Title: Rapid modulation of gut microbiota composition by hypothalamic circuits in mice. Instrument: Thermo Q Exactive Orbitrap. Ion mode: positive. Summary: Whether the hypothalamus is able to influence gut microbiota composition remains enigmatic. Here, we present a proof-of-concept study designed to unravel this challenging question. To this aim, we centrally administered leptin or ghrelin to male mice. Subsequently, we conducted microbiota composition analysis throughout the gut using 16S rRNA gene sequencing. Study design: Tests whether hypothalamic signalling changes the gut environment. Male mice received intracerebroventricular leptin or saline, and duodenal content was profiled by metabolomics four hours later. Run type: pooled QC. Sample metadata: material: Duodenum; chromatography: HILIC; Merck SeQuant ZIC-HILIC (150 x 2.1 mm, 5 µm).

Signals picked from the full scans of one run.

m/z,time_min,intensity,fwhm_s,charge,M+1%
83.0559,0.10,9.6e4,12,-,-
105.0423,0.16,9.8e5,20,-,-
79.9898,0.16,3.4e5,13,-,-
102.0913,0.16,3.2e5,29,-,-
148.9933,0.16,1.8e5,42,-,-
74.0965,0.37,1.0e6,16,-,-
64.0160,0.37,7.3e5,23,-,-
83.0805,0.37,1.6e5,29,-,-
82.0526,0.37,8.4e4,16,-,-
112.0869,0.37,7.2e4,13,-,-
122.0713,0.37,6.9e4,13,-,-
137.0821,0.37,6.6e4,13,-,-
140.0818,0.37,6.2e4,13,-,-
136.0870,0.37,6.2e4,13,-,-
98.0713,0.37,6.0e4,46,-,-
125.0821,0.37,3.6e4,16,-,-
138.1025,0.37,3.5e4,16,-,-
149.0822,0.37,3.4e4,23,-,-
110.0713,0.37,3.1e4,20,-,-
126.1025,0.37,2.8e4,10,-,-
84.0807,0.43,1.2e6,46,-,-
137.0458,0.43,6.7e5,20,-,-
67.0418,0.43,2.9e5,82,-,-
758.5676,0.43,3.6e4,42,1,62
108.0574,0.43,3.0e4,26,-,-
103.0114,0.43,3.0e4,39,-,-
60.0810,0.48,8.2e4,38,-,-
121.9744,0.54,7.5e4,39,-,-
82.0526,0.54,6.9e4,13,-,-
64.0160,0.59,7.2e5,26,-,-
79.9898,0.59,3.5e5,32,-,-
81.0424,0.59,1.2e5,40,-,-
74.0965,0.65,1.0e6,26,-,-
102.0549,0.65,4.7e4,62,-,-
81.0259,0.65,3.3e4,23,-,-
282.1002,0.65,2.9e4,42,-,-
82.0481,0.70,7.4e5,154,1,5
137.0458,0.70,6.7e5,33,-,-
88.0756,0.70,4.5e5,19,-,-
94.0525,0.70,4.2e5,168,-,-
96.0637,0.70,4.1e5,148,-,-
98.0600,0.75,3.0e5,26,-,-
95.0629,0.75,4.0e4,49,-,-
309.2421,0.86,8.5e5,10,-,-
312.2895,0.86,1.7e5,17,-,-
83.0813,0.86,1.0e5,30,-,-
369.3513,0.92,1.1e6,13,-,-
372.3104,0.92,9.3e5,13,-,-
200.1645,0.92,8.7e4,20,-,-
207.1592,0.97,1.2e6,20,-,-
121.0648,0.97,1.1e6,17,-,-
224.1857,0.97,9.1e5,24,-,-
180.1018,0.97,3.0e5,17,-,-
99.0805,0.97,2.4e5,10,-,-
337.2372,0.97,2.4e5,10,-,-
118.0651,0.97,2.3e5,17,-,-
139.1118,0.97,2.3e5,20,-,-
212.1281,0.97,1.6e5,20,-,-
321.2423,0.97,1.2e5,17,-,-
328.3207,0.97,1.2e5,14,-,-
251.1852,0.97,1.1e5,20,-,-
210.1127,0.97,1.1e5,20,-,-
143.1067,0.97,9.4e4,14,-,-
237.1484,0.97,8.9e4,14,-,-
309.2056,0.97,8.4e4,14,-,-
172.1525,0.97,6.3e4,24,-,-
223.1691,0.97,6.3e4,24,-,-
214.1801,0.97,5.5e4,20,-,-
83.0489,0.97,4.3e4,14,-,-
60.0447,1.03,8.8e5,17,-,-
84.0574,1.03,8.4e5,33,-,-
342.2385,1.03,4.4e5,10,-,-
83.0400,1.03,2.6e5,30,-,-
424.3055,1.03,2.2e5,20,-,-
291.1700,1.03,2.1e5,10,-,-
110.0201,1.03,2.1e5,14,-,-
372.2488,1.03,1.9e5,10,-,-
520.3306,1.03,1.3e5,24,-,-
277.1546,1.03,1.2e5,14,-,-
285.2170,1.03,1.2e5,17,-,-
83.0534,1.03,5.9e4,43,-,-
172.1331,1.03,5.5e4,30,-,-
186.1488,1.03,5.1e4,27,-,-
83.0716,1.03,4.0e4,36,-,-
413.2755,1.09,1.3e5,13,-,-
181.1334,1.09,1.1e5,13,-,-
208.1332,1.09,8.9e4,24,-,-
215.1389,1.15,1.1e6,10,-,-
201.1233,1.15,1.0e6,10,-,-
219.0796,1.15,4.1e5,17,-,-
136.1120,1.15,3.5e5,10,-,-
144.1019,1.15,2.7e5,13,-,-
385.2439,1.15,1.2e5,13,-,-
144.0478,1.15,1.1e5,13,-,-
300.1915,1.15,8.5e4,13,-,-
399.2599,1.15,7.5e4,13,-,-
203.1026,1.15,4.2e4,13,-,-
170.0963,1.15,3.0e4,17,-,-
116.0706,1.20,1.2e6,131,-,-
88.0393,1.20,9.3e5,13,1,4
